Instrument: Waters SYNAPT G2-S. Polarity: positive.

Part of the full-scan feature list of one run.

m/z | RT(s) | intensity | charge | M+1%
507.215 | 401 | 9.2e2 | - | -
271.170 | 401 | 7.3e2 | - | -
121.066 | 401 | 6.5e2 | - | -
353.248 | 401 | 6.0e2 | - | -
107.049 | 401 | 4.8e2 | - | -
463.193 | 405 | 8.4e2 | - | -
321.166 | 405 | 8.4e2 | - | -
181.072 | 405 | 6.2e2 | - | -
165.127 | 405 | 3.7e2 | - | -
273.185 | 409 | 1.3e3 | - | -
393.224 | 409 | 1.3e3 | - | -
425.215 | 409 | 9.6e2 | - | -
249.185 | 409 | 9.1e2 | - | -
347.185 | 409 | 8.1e2 | - | -
363.179 | 409 | 8.0e2 | - | -
247.132 | 409 | 8.0e2 | - | -
261.184 | 409 | 7.3e2 | - | -
375.211 | 409 | 5.6e2 | - | -
309.207 | 409 | 5.1e2 | - | -
391.209 | 413 | 1.6e3 | - | -
377.230 | 413 | 1.1e3 | - | -
537.265 | 413 | 9.3e2 | - | -
443.224 | 413 | 8.1e2 | - | -
303.195 | 413 | 7.8e2 | - | -
251.199 | 413 | 6.5e2 | - | -
455.224 | 418 | 1.3e3 | - | -
207.175 | 418 | 1.2e3 | - | -
533.235 | 418 | 1.2e3 | - | -
305.173 | 418 | 1.1e3 | - | -
365.194 | 418 | 8.7e2 | - | -
335.221 | 418 | 6.2e2 | - | -
363.216 | 418 | 3.5e2 | - | -
523.250 | 421 | 1.6e3 | - | -
215.180 | 421 | 8.5e2 | - | -
469.240 | 421 | 6.7e2 | - | -
439.228 | 421 | 5.6e2 | - | -
345.204 | 421 | 5.3e2 | - | -
351.178 | 421 | 3.5e2 | - | -
631.343 | 425 | 1.1e3 | - | -
331.190 | 425 | 8.8e2 | - | -
609.363 | 425 | 8.6e2 | - | -
563.283 | 425 | 4.3e2 | - | -
397.310 | 425 | 4.1e2 | - | -
384.274 | 430 | 1.2e3 | - | -
515.227 | 430 | 6.8e2 | - | -
259.094 | 430 | 4.9e2 | - | -
343.173 | 433 | 1.2e3 | - | -
288.921 | 438 | 2.8e2 | - | -
419.169 | 438 | 2.6e2 | - | -
191.144 | 438 | 2.5e2 | - | -
271.152 | 438 | 2.5e2 | - | -
485.269 | 441 | 1.5e3 | - | -
315.174 | 441 | 1.1e3 | - | -
221.151 | 441 | 3.7e2 | - | -
273.096 | 441 | 3.1e2 | - | -
108.068 | 441 | 2.5e2 | - | -
495.254 | 446 | 7.9e2 | - | -
507.255 | 446 | 7.4e2 | - | -
149.024 | 449 | 1.2e3 | - | -
117.960 | 449 | 8.8e2 | - | -
419.200 | 449 | 4.0e2 | - | -
142.986 | 449 | 3.3e2 | - | -
279.196 | 449 | 3.2e2 | - | -
323.183 | 453 | 1.2e3 | - | -
537.304 | 453 | 9.7e2 | - | -
184.887 | 453 | 7.4e2 | - | -
287.202 | 453 | 3.1e2 | - | -
308.208 | 453 | 2.7e2 | - | -
447.236 | 458 | 8.6e2 | - | -
251.127 | 458 | 8.3e2 | - | -
100.511 | 458 | 5.6e2 | - | -
125.071 | 458 | 2.6e2 | - | -
277.175 | 461 | 8.2e2 | - | -
317.135 | 461 | 8.0e2 | - | -
143.959 | 461 | 3.9e2 | - | -
301.163 | 461 | 3.9e2 | - | -
345.200 | 461 | 3.7e2 | - | -
171.120 | 461 | 3.2e2 | - | -
174.090 | 461 | 2.7e2 | - | -
307.156 | 461 | 2.1e2 | - | -
142.991 | 461 | 1.8e2 | - | -
385.179 | 466 | 5.5e2 | - | -
367.211 | 466 | 2.5e2 | - | -
107.061 | 466 | 1.6e2 | - | -
112.968 | 469 | 4.5e2 | - | -
213.109 | 469 | 4.3e2 | - | -
104.954 | 469 | 2.3e2 | - | -
141.984 | 474 | 1.5e3 | - | -
259.167 | 474 | 7.8e2 | - | -
235.167 | 474 | 6.0e2 | - | -
305.211 | 474 | 4.4e2 | - | -
317.120 | 474 | 3.8e2 | - | -
247.166 | 474 | 3.4e2 | - | -
215.088 | 474 | 2.7e2 | - | -
317.211 | 474 | 1.9e2 | - | -
116.962 | 474 | 1.8e2 | - | -
186.185 | 477 | 4.4e2 | - | -
280.097 | 477 | 3.5e2 | - | -
138.981 | 477 | 2.8e2 | - | -
101.965 | 477 | 2.4e2 | - | -
128.956 | 477 | 2.1e2 | - | -
349.181 | 481 | 2.8e2 | - | -
153.066 | 481 | 2.2e2 | - | -
339.178 | 481 | 2.1e2 | - | -
188.129 | 481 | 1.7e2 | - | -
351.213 | 485 | 1.1e3 | - | -
286.311 | 485 | 7.0e2 | - | -
339.251 | 485 | 5.5e2 | - | -
159.118 | 485 | 2.6e2 | - | -
323.162 | 485 | 2.5e2 | - | -
215.891 | 485 | 2.5e2 | - | -
302.078 | 485 | 2.2e2 | - | -
108.069 | 485 | 2.2e2 | - | -
375.215 | 489 | 7.9e2 | - | -
354.284 | 489 | 7.6e2 | - | -
283.188 | 489 | 4.7e2 | - | -
273.092 | 489 | 2.9e2 | - | -
175.133 | 489 | 2.3e2 | - | -
133.064 | 494 | 1.4e3 | - | -
249.182 | 494 | 9.4e2 | - | -
325.198 | 494 | 8.2e2 | - | -
101.959 | 494 | 4.1e2 | - | -
225.110 | 494 | 2.8e2 | - | -
125.090 | 494 | 1.4e2 | - | -
372.347 | 497 | 1.2e3 | - | -
436.345 | 497 | 1.1e3 | - | -
321.205 | 497 | 8.1e2 | - | -
126.961 | 497 | 5.1e2 | - | -
102.955 | 497 | 4.1e2 | - | -
323.184 | 497 | 3.3e2 | - | -
265.178 | 497 | 2.4e2 | - | -
337.321 | 497 | 2.1e2 | - | -
116.973 | 497 | 1.9e2 | - | -
231.123 | 497 | 1.7e2 | - | -
243.135 | 502 | 1.6e3 | - | -
293.209 | 502 | 9.2e2 | - | -
321.202 | 502 | 7.8e2 | - | -
329.209 | 502 | 6.9e2 | - | -
383.184 | 502 | 4.4e2 | - | -
301.160 | 502 | 3.3e2 | - | -
261.184 | 502 | 3.2e2 | - | -
176.119 | 502 | 1.8e2 | - | -
124.965 | 505 | 1.3e3 | - | -
314.342 | 505 | 7.0e2 | - | -
360.361 | 505 | 6.7e2 | - | -
291.159 | 505 | 6.5e2 | - | -
291.194 | 505 | 6.0e2 | - | -
365.230 | 505 | 3.7e2 | - | -
136.112 | 505 | 2.2e2 | - | -
149.083 | 505 | 1.7e2 | - | -
227.127 | 505 | 1.7e2 | - | -
313.163 | 509 | 9.1e2 | - | -
383.306 | 509 | 5.3e2 | - | -
251.201 | 509 | 2.7e2 | - | -
371.161 | 509 | 1.7e2 | - | -
163.076 | 513 | 1.6e3 | - | -
105.034 | 513 | 1.1e3 | - | -
132.056 | 513 | 4.0e2 | - | -
193.132 | 513 | 3.6e2 | - | -
204.139 | 513 | 3.2e2 | - | -
133.931 | 513 | 2.3e2 | - | -
125.072 | 513 | 2.1e2 | - | -
267.157 | 513 | 1.9e2 | - | -
165.991 | 517 | 5.8e2 | - | -
161.096 | 517 | 5.7e2 | - | -
309.202 | 517 | 4.0e2 | - | -
351.254 | 517 | 3.4e2 | - | -
305.155 | 517 | 3.3e2 | - | -
353.228 | 517 | 3.0e2 | - | -
295.226 | 517 | 2.4e2 | - | -
265.141 | 517 | 1.8e2 | - | -
219.174 | 522 | 1.4e3 | - | -
517.334 | 522 | 1.4e3 | - | -
421.232 | 522 | 1.3e3 | - | -
605.387 | 522 | 1.1e3 | - | -
561.363 | 522 | 6.2e2 | - | -
473.308 | 522 | 4.8e2 | - | -
379.246 | 522 | 4.8e2 | - | -
245.079 | 525 | 6.2e2 | - | -
174.090 | 525 | 4.7e2 | - | -
263.195 | 525 | 2.5e2 | - | -
307.191 | 525 | 2.0e2 | - | -
214.217 | 530 | 1.3e3 | - | -
317.207 | 530 | 5.9e2 | - | -
273.183 | 530 | 2.8e2 | - | -
295.169 | 530 | 1.7e2 | - | -
349.236 | 533 | 1.2e3 | - | -
319.224 | 533 | 7.7e2 | - | -
345.239 | 533 | 5.2e2 | - | -
305.211 | 533 | 2.5e2 | - | -
108.069 | 537 | 2.3e2 | - | -
311.222 | 537 | 2.1e2 | - | -
307.151 | 537 | 2.1e2 | - | -
550.431 | 541 | 1.4e3 | 1 | 39
156.043 | 541 | 5.4e2 | - | -
221.116 | 541 | 3.2e2 | - | -
258.822 | 541 | 2.9e2 | - | -
363.248 | 545 | 9.8e2 | - | -
104.071 | 545 | 3.2e2 | - | -
399.215 | 550 | 7.3e2 | - | -
311.218 | 550 | 5.3e2 | - | -
321.240 | 550 | 4.6e2 | - | -
375.212 | 550 | 4.5e2 | - | -
315.229 | 550 | 4.4e2 | - | -
315.191 | 550 | 4.0e2 | - | -
322.868 | 550 | 2.4e2 | - | -
237.145 | 550 | 2.4e2 | - | -
303.229 | 550 | 2.4e2 | - | -
305.245 | 553 | 1.4e3 | 1 | 28
343.222 | 553 | 6.8e2 | - | -
307.223 | 553 | 6.5e2 | - | -
289.176 | 553 | 3.9e2 | - | -
339.158 | 553 | 3.1e2 | - | -
244.846 | 553 | 2.7e2 | - | -
171.121 | 553 | 2.6e2 | - | -
760.822 | 553 | 2.5e2 | - | -
199.094 | 553 | 2.1e2 | - | -
374.303 | 558 | 8.1e2 | - | -
561.395 | 558 | 8.0e2 | - | -
487.361 | 558 | 6.5e2 | - | -
400.311 | 558 | 4.9e2 | - | -
151.097 | 558 | 4.7e2 | - | -
346.788 | 558 | 4.0e2 | - | -
308.207 | 558 | 3.4e2 | - | -
838.832 | 558 | 2.9e2 | - | -
153.067 | 558 | 2.7e2 | - | -
164.930 | 558 | 2.6e2 | - | -
162.907 | 558 | 2.5e2 | - | -
242.848 | 561 | 8.2e2 | - | -
362.303 | 561 | 7.0e2 | - | -
220.112 | 561 | 6.7e2 | - | -
226.159 | 561 | 6.3e2 | - | -
622.466 | 561 | 5.0e2 | - | -
216.127 | 561 | 4.6e2 | - | -
136.049 | 561 | 4.5e2 | - | -
373.220 | 561 | 4.3e2 | - | -
444.339 | 561 | 3.8e2 | - | -
349.185 | 561 | 3.3e2 | - | -
137.071 | 561 | 3.2e2 | - | -
684.201 | 561 | 2.7e2 | - | -
200.863 | 565 | 1.0e3 | - | -
114.066 | 565 | 8.7e2 | - | -
236.168 | 565 | 8.3e2 | - | -
531.386 | 565 | 5.7e2 | - | -
235.206 | 565 | 5.4e2 | - | -
138.055 | 565 | 4.2e2 | - | -
217.082 | 565 | 4.1e2 | - | -
134.071 | 565 | 3.7e2 | - | -
361.237 | 565 | 3.6e2 | - | -
338.342 | 565 | 3.1e2 | - | -
182.895 | 565 | 3.0e2 | - | -
361.149 | 565 | 2.8e2 | - | -
150.092 | 565 | 2.6e2 | - | -
174.104 | 565 | 2.4e2 | - | -
685.206 | 565 | 2.0e2 | - | -
241.106 | 565 | 1.8e2 | - | -
327.231 | 570 | 1.4e3 | - | -
373.235 | 570 | 1.3e3 | - | -
224.030 | 570 | 9.5e2 | - | -
319.261 | 570 | 5.3e2 | - | -
456.838 | 570 | 4.1e2 | - | -
323.125 | 570 | 4.0e2 | - | -
313.162 | 570 | 3.8e2 | - | -
517.332 | 570 | 3.5e2 | - | -
141.068 | 570 | 3.5e2 | - | -
304.300 | 570 | 3.4e2 | - | -
299.109 | 570 | 3.0e2 | - | -
259.152 | 570 | 3.0e2 | - | -
264.930 | 570 | 2.9e2 | - | -
770.842 | 570 | 2.5e2 | - | -
262.181 | 570 | 2.4e2 | - | -
301.075 | 573 | 1.6e3 | 1 | 31
443.334 | 573 | 1.3e3 | - | -
619.441 | 573 | 1.2e3 | - | -
339.251 | 573 | 9.1e2 | - | -
128.954 | 573 | 6.7e2 | - | -
310.836 | 573 | 4.4e2 | - | -
336.838 | 573 | 4.3e2 | - | -
354.893 | 573 | 4.0e2 | - | -
329.230 | 573 | 3.7e2 | - | -
273.131 | 573 | 3.7e2 | - | -
427.211 | 573 | 3.5e2 | - | -
472.814 | 573 | 2.7e2 | - | -
326.378 | 573 | 2.5e2 | - | -
771.607 | 573 | 2.2e2 | - | -
336.928 | 573 | 2.1e2 | - | -
187.127 | 578 | 1.3e3 | - | -
536.164 | 578 | 1.3e3 | - | -
199.181 | 578 | 1.2e3 | - | -
230.143 | 578 | 1.2e3 | - | -
557.093 | 578 | 1.1e3 | 1 | 38
541.120 | 578 | 9.8e2 | - | -
207.110 | 578 | 9.1e2 | - | -
331.209 | 578 | 8.2e2 | - | -
537.167 | 578 | 7.8e2 | - | -
317.121 | 578 | 7.0e2 | - | -
498.900 | 578 | 6.5e2 | - | -
538.161 | 578 | 6.2e2 | - | -
285.130 | 578 | 5.9e2 | - | -
287.146 | 578 | 4.5e2 | - | -
152.107 | 578 | 3.0e2 | - | -
325.234 | 578 | 3.0e2 | - | -
381.109 | 578 | 2.8e2 | - | -
165.102 | 578 | 2.6e2 | - | -
175.098 | 578 | 2.6e2 | - | -
608.786 | 578 | 2.4e2 | - | -
745.593 | 578 | 2.0e2 | - | -
144.928 | 578 | 1.6e2 | - | -
252.876 | 581 | 1.4e3 | - | -
174.128 | 581 | 1.1e3 | - | -
320.864 | 581 | 1.0e3 | - | -
282.222 | 581 | 8.4e2 | - | -
420.886 | 581 | 7.4e2 | - | -
425.288 | 581 | 7.0e2 | - | -
258.279 | 581 | 6.5e2 | - | -
227.126 | 581 | 5.0e2 | - | -
259.115 | 581 | 4.9e2 | - | -
261.146 | 581 | 4.9e2 | - | -
329.191 | 581 | 4.5e2 | - | -
284.296 | 581 | 4.5e2 | - | -
177.114 | 581 | 4.2e2 | - | -
592.814 | 581 | 4.1e2 | - | -
182.058 | 581 | 4.0e2 | - | -
145.106 | 581 | 3.7e2 | - | -
153.102 | 581 | 3.5e2 | - | -
310.913 | 581 | 3.4e2 | - | -
514.874 | 581 | 3.3e2 | - | -
165.048 | 581 | 3.0e2 | - | -
132.080 | 581 | 2.3e2 | - | -
231.141 | 581 | 2.0e2 | - | -
347.294 | 581 | 2.0e2 | - | -
377.205 | 581 | 1.8e2 | - | -
522.596 | 586 | 1.5e3 | - | -
171.100 | 586 | 1.1e3 | - | -
383.275 | 586 | 9.3e2 | - | -
446.888 | 586 | 7.6e2 | - | -
634.874 | 586 | 5.7e2 | - | -
268.850 | 586 | 5.4e2 | - | -
378.898 | 586 | 5.4e2 | - | -
305.156 | 586 | 5.3e2 | - | -
114.092 | 586 | 4.5e2 | - | -
353.266 | 586 | 4.4e2 | - | -
151.123 | 586 | 4.3e2 | - | -
524.824 | 586 | 3.8e2 | - | -
660.796 | 586 | 2.8e2 | - | -
188.120 | 586 | 2.7e2 | - | -
190.097 | 586 | 2.5e2 | - | -
265.142 | 586 | 2.5e2 | - | -
650.848 | 586 | 2.5e2 | - | -
126.066 | 586 | 2.3e2 | - | -
152.070 | 586 | 2.0e2 | - | -
242.926 | 589 | 1.4e3 | - | -
360.244 | 589 | 1.3e3 | - | -
250.179 | 589 | 1.1e3 | - | -
436.861 | 589 | 3.9e2 | - | -
343.131 | 589 | 3.8e2 | - | -
133.077 | 589 | 3.3e2 | - | -
375.247 | 589 | 3.2e2 | - | -
410.854 | 589 | 3.0e2 | - | -
199.096 | 589 | 3.0e2 | - | -
770.851 | 589 | 2.9e2 | - | -
446.809 | 589 | 2.4e2 | - | -
405.175 | 589 | 2.3e2 | - | -
291.191 | 589 | 2.2e2 | - | -
150.977 | 589 | 1.8e2 | - | -
501.374 | 593 | 1.4e3 | - | -
174.082 | 593 | 1.1e3 | - | -
231.121 | 593 | 6.4e2 | - | -
388.850 | 593 | 5.8e2 | - | -
375.215 | 593 | 5.2e2 | - | -
307.188 | 593 | 5.0e2 | - | -
251.125 | 593 | 4.6e2 | - | -
309.201 | 593 | 4.0e2 | - | -
192.138 | 593 | 3.1e2 | - | -
291.157 | 593 | 2.9e2 | - | -
295.152 | 593 | 2.5e2 | - | -
122.072 | 593 | 2.3e2 | - | -
329.160 | 593 | 2.2e2 | - | -
122.925 | 593 | 1.9e2 | - | -
413.322 | 597 | 1.3e3 | - | -
230.248 | 597 | 1.1e3 | - | -
457.349 | 597 | 8.3e2 | - | -
233.079 | 597 | 7.2e2 | - | -
107.061 | 597 | 4.9e2 | - | -
350.254 | 597 | 4.6e2 | - | -
329.195 | 597 | 4.1e2 | - | -
181.096 | 597 | 3.8e2 | - | -
136.023 | 597 | 3.5e2 | - | -
200.237 | 597 | 3.3e2 | - | -
307.152 | 597 | 3.0e2 | - | -
232.171 | 597 | 2.2e2 | - | -
327.100 | 601 | 5.9e2 | - | -
274.171 | 601 | 4.7e2 | - | -
149.108 | 601 | 4.6e2 | - | -
447.096 | 601 | 4.1e2 | - | -
152.083 | 601 | 3.3e2 | - | -
229.069 | 601 | 2.4e2 | - | -
225.110 | 601 | 2.2e2 | - | -
258.899 | 601 | 2.1e2 | - | -
426.830 | 601 | 1.8e2 | - | -
